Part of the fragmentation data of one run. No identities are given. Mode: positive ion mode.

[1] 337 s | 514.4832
m/z=88.113 | intensity=999
m/z=102.129 | intensity=119
m/z=111.116 | intensity=55
m/z=279.154 | intensity=87
m/z=325.252 | intensity=134
m/z=327.254 | intensity=213
m/z=353.236 | intensity=197
m/z=353.274 | intensity=311
m/z=412.270 | intensity=106
m/z=456.221 | intensity=112
m/z=497.402 | intensity=88
m/z=514.479 | intensity=826

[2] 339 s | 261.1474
m/z=54.987 | intensity=35
m/z=56.980 | intensity=53
m/z=97.996 | intensity=93
m/z=98.976 | intensity=999
m/z=98.994 | intensity=140
m/z=99.979 | intensity=712
m/z=140.001 | intensity=181
m/z=141.007 | intensity=167
m/z=158.995 | intensity=330
m/z=159.035 | intensity=59
m/z=159.992 | intensity=59
m/z=160.001 | intensity=431
m/z=160.034 | intensity=149
m/z=177.006 | intensity=141
m/z=178.010 | intensity=63
m/z=178.045 | intensity=47
m/z=200.052 | intensity=67
m/z=200.975 | intensity=67

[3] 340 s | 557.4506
m/z=59.064 | intensity=563
m/z=59.073 | intensity=181
m/z=167.157 | intensity=61
m/z=338.961 | intensity=173
m/z=374.098 | intensity=91
m/z=430.374 | intensity=146
m/z=522.141 | intensity=161
m/z=540.398 | intensity=109
m/z=557.446 | intensity=999

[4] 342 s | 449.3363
m/z=59.063 | intensity=999

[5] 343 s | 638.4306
m/z=88.113 | intensity=187
m/z=223.048 | intensity=26
m/z=271.206 | intensity=36
m/z=279.112 | intensity=38
m/z=297.124 | intensity=26
m/z=335.180 | intensity=51
m/z=353.186 | intensity=65
m/z=354.193 | intensity=31
m/z=431.177 | intensity=48
m/z=432.174 | intensity=69
m/z=453.121 | intensity=75
m/z=509.180 | intensity=152
m/z=509.203 | intensity=33
m/z=565.237 | intensity=143
m/z=621.309 | intensity=999
m/z=638.434 | intensity=684

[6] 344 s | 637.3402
m/z=83.051 | intensity=37
m/z=211.050 | intensity=10
m/z=215.144 | intensity=23
m/z=229.096 | intensity=47
m/z=267.111 | intensity=17
m/z=281.126 | intensity=30
m/z=297.119 | intensity=59
m/z=319.049 | intensity=13
m/z=323.165 | intensity=19
m/z=323.176 | intensity=6
m/z=323.197 | intensity=13
m/z=353.188 | intensity=128
m/z=367.205 | intensity=27
m/z=375.124 | intensity=21
m/z=431.178 | intensity=145
m/z=637.341 | intensity=999

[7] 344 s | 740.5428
m/z=88.112 | intensity=148
m/z=350.340 | intensity=72
m/z=413.289 | intensity=7
m/z=557.508 | intensity=50
m/z=681.497 | intensity=18
m/z=740.546 | intensity=999

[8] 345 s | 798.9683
m/z=113.135 | intensity=33
m/z=149.023 | intensity=303
m/z=167.034 | intensity=89
m/z=261.144 | intensity=41
m/z=279.158 | intensity=103
m/z=391.122 | intensity=31
m/z=391.284 | intensity=999
m/z=391.322 | intensity=24

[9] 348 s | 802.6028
m/z=203.143 | intensity=30
m/z=219.175 | intensity=999
m/z=220.178 | intensity=625
m/z=729.465 | intensity=64
m/z=785.529 | intensity=366
m/z=799.978 | intensity=24

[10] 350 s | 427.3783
m/z=55.057 | intensity=21
m/z=59.068 | intensity=73
m/z=104.993 | intensity=65
m/z=131.090 | intensity=127
m/z=139.109 | intensity=70
m/z=185.115 | intensity=999
m/z=203.129 | intensity=135
m/z=238.959 | intensity=98
m/z=262.981 | intensity=365
m/z=280.987 | intensity=106
m/z=297.242 | intensity=279
m/z=299.008 | intensity=109
m/z=315.256 | intensity=266
m/z=323.050 | intensity=57
m/z=341.041 | intensity=102
m/z=344.991 | intensity=235
m/z=366.980 | intensity=121
m/z=368.386 | intensity=30
m/z=410.371 | intensity=32
m/z=410.407 | intensity=280
m/z=427.383 | intensity=571

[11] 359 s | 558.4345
m/z=59.064 | intensity=66
m/z=88.112 | intensity=110
m/z=117.017 | intensity=9
m/z=151.096 | intensity=21
m/z=168.115 | intensity=10
m/z=168.152 | intensity=20
m/z=201.122 | intensity=48
m/z=229.145 | intensity=8
m/z=256.262 | intensity=86
m/z=327.251 | intensity=14
m/z=355.284 | intensity=121
m/z=369.242 | intensity=39
m/z=383.308 | intensity=38
m/z=393.929 | intensity=20
m/z=397.271 | intensity=15
m/z=397.299 | intensity=61
m/z=397.346 | intensity=58
m/z=541.377 | intensity=6
m/z=558.432 | intensity=999

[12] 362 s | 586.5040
m/z=59.064 | intensity=100
m/z=67.057 | intensity=21
m/z=88.113 | intensity=999
m/z=89.065 | intensity=49
m/z=196.152 | intensity=91
m/z=327.256 | intensity=187
m/z=355.284 | intensity=49
m/z=383.314 | intensity=186
m/z=397.302 | intensity=138
m/z=413.270 | intensity=263
m/z=425.354 | intensity=428
m/z=569.435 | intensity=520

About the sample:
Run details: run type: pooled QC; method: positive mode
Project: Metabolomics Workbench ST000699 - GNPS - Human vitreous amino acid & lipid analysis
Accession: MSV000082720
